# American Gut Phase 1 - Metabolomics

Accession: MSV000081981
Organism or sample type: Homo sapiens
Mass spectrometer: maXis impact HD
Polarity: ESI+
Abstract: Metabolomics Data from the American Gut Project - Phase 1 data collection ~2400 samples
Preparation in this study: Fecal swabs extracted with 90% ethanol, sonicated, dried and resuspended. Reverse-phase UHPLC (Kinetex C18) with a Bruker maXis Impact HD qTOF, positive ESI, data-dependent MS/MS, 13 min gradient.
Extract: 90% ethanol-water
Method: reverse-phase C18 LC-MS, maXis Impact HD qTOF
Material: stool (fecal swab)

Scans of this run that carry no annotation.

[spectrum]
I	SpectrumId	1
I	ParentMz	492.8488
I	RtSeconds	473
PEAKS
80.0555 ... 2, 87.0448 ... 3, 89.0598 ... 20, 124.0803 ... 3, 133.0842 ... 23
143.1067 ... 4, 155.1004 ... 3, 175.0955 ... 3, 177.1115 ... 7, 267.2690 ... 3
297.2800 ... 6, 311.2496 ... 3, 311.2942 ... 100, 312.2995 ... 22

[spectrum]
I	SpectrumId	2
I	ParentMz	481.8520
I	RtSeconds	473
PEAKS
89.0540 ... 4, 95.0869 ... 5, 115.1118 ... 7, 133.0886 ... 6, 177.1133 ... 5
188.1057 ... 10, 214.1576 ... 7, 221.1394 ... 4, 227.2034 ... 8, 311.2959 ... 100
312.2940 ... 25, 377.2169 ... 6, 479.3484 ... 5, 480.3123 ... 9

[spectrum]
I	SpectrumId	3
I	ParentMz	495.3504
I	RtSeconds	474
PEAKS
85.1003 ... 2, 89.0597 ... 22, 133.0856 ... 28, 155.0990 ... 3, 175.0979 ... 3
177.1131 ... 13, 178.1091 ... 2, 221.1354 ... 3, 265.1629 ... 3, 311.2545 ... 2
311.2948 ... 100, 312.2979 ... 25, 313.2974 ... 3

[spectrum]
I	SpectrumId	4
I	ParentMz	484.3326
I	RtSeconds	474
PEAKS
89.0612 ... 4, 95.0857 ... 5, 109.1005 ... 5, 123.1179 ... 6, 138.8589 ... 4
177.1138 ... 5, 188.1093 ... 5, 267.2629 ... 10, 311.2934 ... 100, 312.2993 ... 24
313.3018 ... 7, 333.2776 ... 4, 369.2686 ... 4, 481.3474 ... 4

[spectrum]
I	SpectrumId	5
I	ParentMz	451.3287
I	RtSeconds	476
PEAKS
89.0595 ... 27, 93.0735 ... 4, 95.0872 ... 6, 98.9818 ... 6, 107.0870 ... 4
133.0857 ... 26, 177.1139 ... 16, 183.1741 ... 6, 185.0940 ... 6, 239.1380 ... 5
270.1217 ... 5, 311.2938 ... 100, 312.2991 ... 30, 321.2709 ... 4

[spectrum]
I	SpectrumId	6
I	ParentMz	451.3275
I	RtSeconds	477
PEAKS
80.0575 ... 6, 89.0582 ... 29, 95.0876 ... 9, 109.1030 ... 6, 111.1149 ... 7
117.0901 ... 6, 125.0548 ... 5, 133.0835 ... 17, 157.9272 ... 5, 177.0875 ... 7
249.2567 ... 8, 311.2920 ... 100, 312.2988 ... 18, 354.2917 ... 10

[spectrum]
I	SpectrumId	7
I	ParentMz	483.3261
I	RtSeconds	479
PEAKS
139.1385 ... 7, 199.0265 ... 10, 227.1326 ... 6, 291.2173 ... 7, 311.2957 ... 6
313.2717 ... 8, 361.3156 ... 8, 391.2544 ... 6, 434.3952 ... 6, 445.2166 ... 9
481.2561 ... 9, 481.3019 ... 7, 481.3490 ... 7, 483.3305 ... 100

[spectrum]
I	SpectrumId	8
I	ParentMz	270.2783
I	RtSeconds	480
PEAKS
113.1293 ... 8, 270.2799 ... 100

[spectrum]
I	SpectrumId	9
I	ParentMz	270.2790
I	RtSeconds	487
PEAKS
83.0839 ... 3, 98.0954 ... 1, 102.0942 ... 1, 113.0945 ... 1, 131.1201 ... 1
163.9317 ... 2, 252.2684 ... 2, 256.8361 ... 2, 270.2809 ... 100

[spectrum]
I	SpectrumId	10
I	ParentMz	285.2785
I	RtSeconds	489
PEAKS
81.0700 ... 17, 83.0488 ... 8, 97.1045 ... 8, 111.1186 ... 6, 121.1001 ... 9
125.0969 ... 11, 142.0976 ... 7, 163.1488 ... 6, 166.1273 ... 7, 169.0913 ... 11
215.1977 ... 6, 244.2353 ... 7, 283.2845 ... 9, 285.2807 ... 100

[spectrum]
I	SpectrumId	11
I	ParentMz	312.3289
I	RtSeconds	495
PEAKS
83.0881 ... 5, 128.0592 ... 3, 145.0471 ... 4, 153.1265 ... 3, 156.1422 ... 3
163.1375 ... 4, 168.1208 ... 7, 185.1498 ... 5, 187.1416 ... 4, 249.1847 ... 3
270.2752 ... 3, 272.2444 ... 4, 284.8817 ... 3, 312.3263 ... 100

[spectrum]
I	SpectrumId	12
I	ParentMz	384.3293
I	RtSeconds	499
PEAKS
85.0997 ... 6, 149.1296 ... 6, 163.1480 ... 8, 196.0847 ... 6, 199.1702 ... 8
203.1764 ... 9, 209.1775 ... 8, 272.1780 ... 8, 275.2333 ... 7, 296.2921 ... 6
338.3460 ... 17, 339.2593 ... 7, 382.3286 ... 7, 384.3285 ... 100

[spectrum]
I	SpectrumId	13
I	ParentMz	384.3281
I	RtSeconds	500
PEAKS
109.1003 ... 8, 139.1114 ... 7, 149.1288 ... 7, 183.1677 ... 5, 212.1992 ... 7
247.2373 ... 4, 248.1829 ... 6, 321.3179 ... 5, 338.3421 ... 19, 341.1933 ... 7
344.3273 ... 6, 345.3546 ... 7, 371.7693 ... 8, 384.3304 ... 100

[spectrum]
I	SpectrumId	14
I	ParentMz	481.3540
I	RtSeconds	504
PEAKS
87.0442 ... 100, 109.0989 ... 59, 173.1273 ... 57, 225.0570 ... 55, 227.2088 ... 47
257.1887 ... 51, 277.2899 ... 49, 284.1758 ... 96, 313.2549 ... 67, 333.1416 ... 67
341.1170 ... 55, 353.7231 ... 94, 476.1681 ... 43, 478.5406 ... 55

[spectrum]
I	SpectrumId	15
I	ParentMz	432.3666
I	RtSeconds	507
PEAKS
98.9827 ... 100, 147.0704 ... 10, 164.9855 ... 11, 167.0646 ... 10, 180.0027 ... 10
183.1205 ... 12, 197.0106 ... 13, 213.0126 ... 11, 217.1917 ... 10, 218.1387 ... 10
267.1624 ... 10, 281.0989 ... 10, 298.0969 ... 11, 311.2946 ... 11

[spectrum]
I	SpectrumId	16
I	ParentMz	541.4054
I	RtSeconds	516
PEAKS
87.0446 ... 8, 117.0929 ... 9, 123.1042 ... 7, 196.1434 ... 7, 221.1432 ... 8
252.2723 ... 8, 282.2808 ... 14, 283.2803 ... 15, 284.2874 ... 15, 413.3664 ... 7
538.4257 ... 12, 538.5372 ... 16, 539.4195 ... 8, 541.4117 ... 100

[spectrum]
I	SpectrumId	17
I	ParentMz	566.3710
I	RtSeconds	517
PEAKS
117.0903 ... 19, 133.0845 ... 9, 199.1707 ... 6, 227.2001 ... 45, 228.2056 ... 15
282.2502 ... 6, 282.2803 ... 20, 283.2567 ... 7, 309.2812 ... 8, 309.3270 ... 7
310.3126 ... 21, 311.2934 ... 26, 564.4099 ... 10, 566.3727 ... 100

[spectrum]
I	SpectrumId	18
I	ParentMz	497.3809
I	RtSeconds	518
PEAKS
81.0715 ... 5, 87.0454 ... 6, 142.0836 ... 6, 175.0195 ... 4, 176.1460 ... 4
177.1115 ... 5, 217.1846 ... 6, 229.2099 ... 4, 241.1938 ... 6, 375.2556 ... 4
408.2408 ... 5, 494.5235 ... 5, 494.5724 ... 17, 497.3807 ... 100

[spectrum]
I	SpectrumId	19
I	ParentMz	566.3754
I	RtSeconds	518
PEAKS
85.1020 ... 12, 199.1668 ... 12, 227.2007 ... 41, 228.2023 ... 9, 282.2824 ... 15
283.2710 ... 11, 310.3104 ... 19, 311.2951 ... 9, 546.4871 ... 6, 555.3969 ... 6
563.3314 ... 7, 563.9003 ... 7, 564.4478 ... 11, 566.3760 ... 100

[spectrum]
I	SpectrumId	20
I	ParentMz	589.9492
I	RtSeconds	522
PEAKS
86.0602 ... 7, 115.0762 ... 9, 115.1106 ... 21, 117.0906 ... 24, 173.1551 ... 17
175.1338 ... 24, 199.1682 ... 72, 200.1726 ... 10, 227.2011 ... 100, 228.2036 ... 14
255.2275 ... 7, 310.3162 ... 7, 311.2899 ... 8, 588.3968 ... 6

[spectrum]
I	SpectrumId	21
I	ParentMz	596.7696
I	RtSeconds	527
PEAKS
81.0326 ... 41, 87.0436 ... 71, 99.0817 ... 64, 117.0904 ... 73, 133.0867 ... 34
144.1049 ... 35, 171.1414 ... 33, 175.1318 ... 52, 186.1085 ... 34, 186.1289 ... 36
215.1435 ... 41, 309.3328 ... 34, 310.3086 ... 100, 311.2916 ... 34

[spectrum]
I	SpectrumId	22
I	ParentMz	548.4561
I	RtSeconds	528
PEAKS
117.0922 ... 100, 118.0951 ... 14, 146.1137 ... 15, 171.1352 ... 48, 172.1410 ... 12
175.1333 ... 72, 199.1642 ... 13, 204.1550 ... 12, 227.2031 ... 24, 228.2038 ... 12
233.1739 ... 39, 255.2327 ... 70, 291.2162 ... 16, 546.3757 ... 14

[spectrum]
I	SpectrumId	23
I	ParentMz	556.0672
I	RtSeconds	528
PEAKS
81.0310 ... 5, 87.0430 ... 7, 117.0907 ... 6, 133.0976 ... 4, 175.1325 ... 12
176.1349 ... 4, 223.2437 ... 5, 227.1972 ... 5, 233.1662 ... 5, 273.1904 ... 5
312.7040 ... 4, 371.2465 ... 4, 553.4088 ... 100, 554.4144 ... 51

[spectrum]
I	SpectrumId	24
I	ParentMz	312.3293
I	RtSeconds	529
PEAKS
161.0964 ... 6, 253.8767 ... 5, 257.1861 ... 6, 310.3224 ... 12, 312.3259 ... 100

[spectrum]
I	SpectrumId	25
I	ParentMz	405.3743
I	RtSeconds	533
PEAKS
85.1013 ... 8, 113.1344 ... 7, 125.0604 ... 13, 133.0835 ... 13, 137.0241 ... 6
152.1562 ... 7, 179.1772 ... 7, 195.1178 ... 7, 197.1487 ... 11, 256.1128 ... 7
307.1971 ... 6, 341.2792 ... 8, 388.3190 ... 6, 405.3748 ... 100

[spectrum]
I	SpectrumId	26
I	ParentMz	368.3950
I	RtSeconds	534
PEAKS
87.0466 ... 63, 123.1186 ... 56, 144.1448 ... 90, 183.1727 ... 56, 212.2021 ... 81
241.2615 ... 54, 292.8081 ... 100, 324.3725 ... 71, 332.3370 ... 56, 349.3192 ... 71
350.3474 ... 54, 354.2952 ... 44, 355.0697 ... 46, 366.1430 ... 44

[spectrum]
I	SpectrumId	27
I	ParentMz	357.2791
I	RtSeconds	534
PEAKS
81.0694 ... 7, 121.1012 ... 10, 123.1167 ... 6, 133.1087 ... 6, 147.1184 ... 12
149.1307 ... 10, 159.1122 ... 6, 221.1549 ... 6, 235.1695 ... 12, 310.3080 ... 9
338.3405 ... 9, 355.2413 ... 12, 355.2868 ... 8, 357.2748 ... 100

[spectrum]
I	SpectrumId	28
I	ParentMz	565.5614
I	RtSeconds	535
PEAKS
81.0711 ... 11, 115.0765 ... 14, 186.1256 ... 20, 190.1688 ... 10, 281.2994 ... 25
282.2776 ... 100, 283.2847 ... 18, 299.3208 ... 11, 309.3251 ... 21, 310.3128 ... 75
311.3082 ... 19, 327.3391 ... 14, 529.4787 ... 11, 552.5424 ... 12

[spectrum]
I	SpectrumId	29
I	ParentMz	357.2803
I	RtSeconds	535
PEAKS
123.1204 ... 7, 131.0898 ... 6, 145.0990 ... 12, 177.0800 ... 6, 181.1217 ... 6
187.1564 ... 7, 195.1410 ... 6, 215.1776 ... 10, 310.3069 ... 7, 339.2618 ... 8
355.0750 ... 6, 355.2802 ... 7, 355.3132 ... 6, 357.2829 ... 100

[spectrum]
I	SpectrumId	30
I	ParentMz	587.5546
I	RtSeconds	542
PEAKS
129.0688 ... 6, 138.0973 ... 6, 175.1338 ... 9, 207.1325 ... 7, 215.1434 ... 6
227.2027 ... 18, 233.1763 ... 16, 241.7731 ... 6, 245.1508 ... 7, 362.2660 ... 6
366.2595 ... 7, 585.4697 ... 36, 586.0463 ... 18, 587.5510 ... 100

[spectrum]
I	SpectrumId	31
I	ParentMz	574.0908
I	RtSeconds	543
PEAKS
81.0322 ... 32, 117.0916 ... 100, 119.0908 ... 14, 146.1128 ... 20, 175.1332 ... 21
227.2046 ... 41, 233.1761 ... 21, 244.1666 ... 14, 273.6945 ... 16, 291.2106 ... 16
292.2223 ... 15, 571.4236 ... 21, 572.4191 ... 27, 572.5179 ... 16

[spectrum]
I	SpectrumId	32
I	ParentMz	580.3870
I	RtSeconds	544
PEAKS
81.0328 ... 17, 99.0834 ... 15, 117.0922 ... 38, 175.1331 ... 21, 227.2048 ... 21
244.1549 ... 12, 255.2309 ... 24, 263.2413 ... 13, 282.2775 ... 22, 291.2188 ... 15
429.2819 ... 10, 493.3045 ... 13, 578.4172 ... 16, 580.3857 ... 100

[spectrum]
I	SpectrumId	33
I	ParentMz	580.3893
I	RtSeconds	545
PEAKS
81.0311 ... 41, 117.0926 ... 27, 137.1082 ... 14, 175.1371 ... 28, 227.2032 ... 29
233.1739 ... 12, 246.1604 ... 12, 273.1934 ... 14, 283.2579 ... 33, 310.3118 ... 20
324.2891 ... 20, 464.2992 ... 13, 577.4973 ... 14, 580.3849 ... 100

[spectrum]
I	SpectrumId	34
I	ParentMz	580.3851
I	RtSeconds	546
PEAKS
89.0597 ... 15, 175.1373 ... 16, 186.1253 ... 26, 244.1719 ... 18, 255.2313 ... 35
277.2165 ... 22, 296.2327 ... 18, 310.3276 ... 15, 324.2942 ... 20, 371.2434 ... 28
438.3005 ... 14, 562.5638 ... 16, 577.4342 ... 19, 580.3873 ... 100

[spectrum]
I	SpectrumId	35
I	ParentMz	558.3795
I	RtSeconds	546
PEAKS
87.0432 ... 48, 124.0871 ... 56, 212.1653 ... 32, 237.2335 ... 26, 243.2080 ... 27
255.2350 ... 30, 265.2527 ... 31, 303.2238 ... 37, 457.2820 ... 30, 500.1475 ... 30
555.4036 ... 36, 556.3720 ... 57, 556.4257 ... 31, 558.3839 ... 100

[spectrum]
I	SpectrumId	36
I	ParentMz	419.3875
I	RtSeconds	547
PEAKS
85.1016 ... 5, 93.0677 ... 10, 125.0565 ... 13, 138.0733 ... 10, 153.0516 ... 7
177.0955 ... 8, 190.1628 ... 5, 222.2265 ... 5, 227.2000 ... 8, 239.1587 ... 5
362.2121 ... 5, 392.8626 ... 5, 417.3230 ... 5, 419.3905 ... 100

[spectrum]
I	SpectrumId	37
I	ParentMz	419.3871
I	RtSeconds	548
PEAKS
89.0577 ... 8, 125.0590 ... 12, 133.0892 ... 7, 136.0285 ... 11, 145.0846 ... 9
151.0681 ... 12, 181.0727 ... 9, 227.1324 ... 10, 326.3493 ... 15, 417.3109 ... 9
419.3922 ... 100

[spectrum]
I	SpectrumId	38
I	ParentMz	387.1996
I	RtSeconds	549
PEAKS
135.1166 ... 7, 219.1837 ... 6, 233.1845 ... 6, 329.3295 ... 12, 342.2031 ... 6
361.2105 ... 8, 383.2729 ... 7, 385.0401 ... 7, 385.1162 ... 7, 385.2645 ... 7
385.2992 ... 7, 385.3370 ... 8, 385.3625 ... 10, 387.1997 ... 100

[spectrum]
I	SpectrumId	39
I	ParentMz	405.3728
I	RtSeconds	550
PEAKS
98.9868 ... 4, 99.0824 ... 5, 113.1264 ... 4, 137.0550 ... 6, 150.0678 ... 7
153.1260 ... 5, 163.1494 ... 5, 195.1251 ... 6, 307.2473 ... 6, 349.1859 ... 6
363.1686 ... 6, 386.2872 ... 4, 403.2928 ... 6, 405.3707 ... 100

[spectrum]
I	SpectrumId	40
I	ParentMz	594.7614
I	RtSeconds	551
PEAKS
87.0433 ... 22, 117.0889 ... 100, 175.1287 ... 50, 186.1250 ... 37, 233.1776 ... 27
244.1680 ... 12, 262.1953 ... 17, 282.2749 ... 13, 291.2163 ... 17, 302.2076 ... 11
310.3135 ... 35, 327.3339 ... 13, 355.0712 ... 16, 371.2338 ... 15

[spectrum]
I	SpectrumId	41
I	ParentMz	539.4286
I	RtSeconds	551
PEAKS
133.0835 ... 9, 147.0664 ... 9, 198.9060 ... 10, 223.0642 ... 19, 281.3084 ... 9
282.2805 ... 100, 300.3178 ... 8, 358.0835 ... 8, 371.2267 ... 8, 481.8085 ... 8
536.3624 ... 15, 537.2458 ... 17, 537.5316 ... 87, 539.4281 ... 76

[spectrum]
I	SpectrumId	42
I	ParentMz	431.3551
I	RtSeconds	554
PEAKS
98.9842 ... 100, 116.9970 ... 7, 151.0744 ... 9, 161.0542 ... 5, 165.0933 ... 18
167.0713 ... 32, 177.0909 ... 6, 191.1072 ... 6, 247.1808 ... 6, 261.1967 ... 4
291.1977 ... 7, 429.2779 ... 16, 429.3741 ... 13, 431.3506 ... 50

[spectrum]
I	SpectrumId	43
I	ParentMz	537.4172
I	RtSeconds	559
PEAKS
86.1055 ... 6, 133.0874 ... 8, 145.0867 ... 5, 198.9030 ... 6, 281.2982 ... 5
282.2813 ... 41, 283.2812 ... 12, 299.3123 ... 8, 310.3019 ... 5, 371.1761 ... 6
479.3755 ... 5, 534.3351 ... 6, 535.4342 ... 5, 537.4139 ... 100

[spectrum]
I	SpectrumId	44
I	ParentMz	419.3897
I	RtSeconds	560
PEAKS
90.9765 ... 6, 95.0850 ... 8, 111.0429 ... 8, 154.1232 ... 9, 155.0046 ... 5
285.1581 ... 6, 292.3018 ... 7, 293.1344 ... 5, 349.1721 ... 6, 417.2383 ... 6
419.3890 ... 100

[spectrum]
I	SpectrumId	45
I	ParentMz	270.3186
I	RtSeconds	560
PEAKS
213.1249 ... 57, 215.0993 ... 66, 227.2598 ... 100

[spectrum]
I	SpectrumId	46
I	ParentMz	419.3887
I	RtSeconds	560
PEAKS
80.9464 ... 8, 87.0424 ... 8, 121.0974 ... 11, 124.0501 ... 6, 191.1429 ... 9
232.9846 ... 11, 284.2967 ... 7, 288.1603 ... 6, 329.1990 ... 6, 361.1982 ... 6
363.1825 ... 13, 417.2177 ... 8, 417.2499 ... 8, 419.3876 ... 100

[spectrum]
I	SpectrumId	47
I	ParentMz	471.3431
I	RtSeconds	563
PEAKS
81.0298 ... 100, 81.0713 ... 60, 123.1162 ... 54, 133.0224 ... 66, 152.0420 ... 49
188.1001 ... 86, 327.2022 ... 77, 359.1215 ... 60, 379.3061 ... 63, 455.4241 ... 77
466.4731 ... 57, 468.3128 ... 54, 468.4797 ... 77, 469.3179 ... 51

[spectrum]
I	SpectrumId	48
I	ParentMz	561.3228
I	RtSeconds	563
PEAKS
109.0612 ... 11, 124.0868 ... 17, 191.1808 ... 14, 281.2968 ... 15, 282.2784 ... 56
299.2999 ... 19, 309.3244 ... 22, 310.3111 ... 35, 327.3343 ... 14, 497.3574 ... 12
503.3146 ... 10, 559.3752 ... 100, 559.5170 ... 28, 561.3220 ... 100

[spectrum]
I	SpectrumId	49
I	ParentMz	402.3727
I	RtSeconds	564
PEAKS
109.0997 ... 5, 111.1163 ... 8, 132.0842 ... 7, 161.1314 ... 7, 193.2103 ... 9
217.1887 ... 6, 261.2521 ... 6, 272.1216 ... 7, 296.1835 ... 6, 332.2923 ... 6
400.2415 ... 10, 400.2921 ... 13, 400.3396 ... 6, 402.3753 ... 100

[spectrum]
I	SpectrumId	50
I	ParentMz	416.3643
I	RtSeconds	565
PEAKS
133.0628 ... 7, 137.0599 ... 8, 147.0654 ... 8, 147.1196 ... 9, 150.0687 ... 43
151.0750 ... 92, 156.0670 ... 8, 163.0871 ... 10, 165.0902 ... 9, 177.0902 ... 22
191.1031 ... 16, 351.0291 ... 8, 414.2816 ... 7, 416.3637 ... 100

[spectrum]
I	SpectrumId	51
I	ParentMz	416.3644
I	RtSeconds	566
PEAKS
119.0835 ... 5, 150.0648 ... 9, 151.0763 ... 57, 152.0822 ... 6, 153.0492 ... 4
176.0818 ... 4, 177.0921 ... 6, 178.0985 ... 4, 191.1054 ... 11, 205.1206 ... 12
220.1501 ... 5, 397.3239 ... 4, 414.3278 ... 4, 416.3654 ... 100

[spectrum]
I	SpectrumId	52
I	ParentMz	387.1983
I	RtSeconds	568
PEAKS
98.9823 ... 7, 109.0671 ... 5, 123.0790 ... 5, 135.1138 ... 7, 137.1306 ... 8
193.0896 ... 5, 239.1481 ... 4, 255.2497 ... 6, 339.3327 ... 4, 341.1969 ... 11
385.2573 ... 21, 385.2957 ... 14, 385.3443 ... 45, 387.2002 ... 100

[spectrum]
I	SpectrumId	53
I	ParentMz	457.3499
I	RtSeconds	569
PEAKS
138.0078 ... 42, 261.1241 ... 47, 289.1452 ... 47, 310.2834 ... 58, 323.2610 ... 74
372.3706 ... 51, 386.9952 ... 44, 411.2674 ... 65, 412.2779 ... 100, 438.3690 ... 63
454.3386 ... 53, 454.5299 ... 44

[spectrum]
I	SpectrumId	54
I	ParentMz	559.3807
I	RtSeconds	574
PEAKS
81.0331 ... 8, 87.0428 ... 21, 117.0922 ... 16, 124.0842 ... 14, 226.2086 ... 7
227.2145 ... 7, 259.0507 ... 6, 261.0406 ... 6, 556.3683 ... 7, 556.4792 ... 12
557.3643 ... 8, 557.4379 ... 8, 557.5043 ... 7, 559.3854 ... 100

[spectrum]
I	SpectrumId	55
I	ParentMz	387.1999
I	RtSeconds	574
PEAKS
94.0649 ... 5, 162.9872 ... 5, 276.1313 ... 4, 283.1497 ... 4, 324.1050 ... 4
339.3517 ... 7, 341.1900 ... 4, 371.2246 ... 4, 385.1431 ... 3, 385.2629 ... 22
385.3362 ... 4, 387.2001 ... 100

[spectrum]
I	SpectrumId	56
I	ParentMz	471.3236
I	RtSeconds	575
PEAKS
95.0865 ... 6, 109.0952 ... 5, 131.0408 ... 5, 140.1493 ... 4, 243.1236 ... 5
361.1886 ... 4, 426.3880 ... 4, 429.0459 ... 4, 451.3903 ... 4, 468.3317 ... 4
469.2418 ... 4, 469.2921 ... 6, 469.3610 ... 6, 471.3280 ... 100

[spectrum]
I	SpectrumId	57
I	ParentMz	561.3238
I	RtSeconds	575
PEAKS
87.0471 ... 7, 261.2325 ... 9, 282.2432 ... 7, 282.2729 ... 20, 293.1981 ... 7
299.3069 ... 7, 310.1725 ... 8, 310.3053 ... 16, 423.2175 ... 9, 457.2874 ... 10
558.5643 ... 10, 559.3808 ... 100, 559.5214 ... 21, 561.3245 ... 77

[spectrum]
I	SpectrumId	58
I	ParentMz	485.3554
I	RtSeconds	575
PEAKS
89.0547 ... 60, 101.0592 ... 31, 254.0965 ... 28, 423.3279 ... 31, 439.3844 ... 22
443.3534 ... 32, 466.3834 ... 33, 471.3111 ... 33, 482.4062 ... 33, 482.5247 ... 100
483.4001 ... 25

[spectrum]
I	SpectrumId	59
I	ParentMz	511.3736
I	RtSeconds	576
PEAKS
83.0910 ... 8, 115.0690 ... 6, 147.0189 ... 7, 147.0388 ... 38, 157.1180 ... 10
256.2156 ... 7, 311.1690 ... 8, 475.4539 ... 10, 508.3213 ... 7, 508.5651 ... 7
509.2592 ... 8, 509.4944 ... 11, 509.5541 ... 9, 511.3730 ... 100

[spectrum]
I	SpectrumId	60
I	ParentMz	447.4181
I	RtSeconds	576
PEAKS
98.9830 ... 5, 125.0584 ... 13, 133.1037 ... 9, 239.1368 ... 6, 295.1847 ... 5
341.1911 ... 6, 359.0277 ... 12, 399.2372 ... 31, 416.2770 ... 8, 442.1513 ... 7
445.1193 ... 6, 445.1964 ... 9, 445.2445 ... 100, 447.4191 ... 76
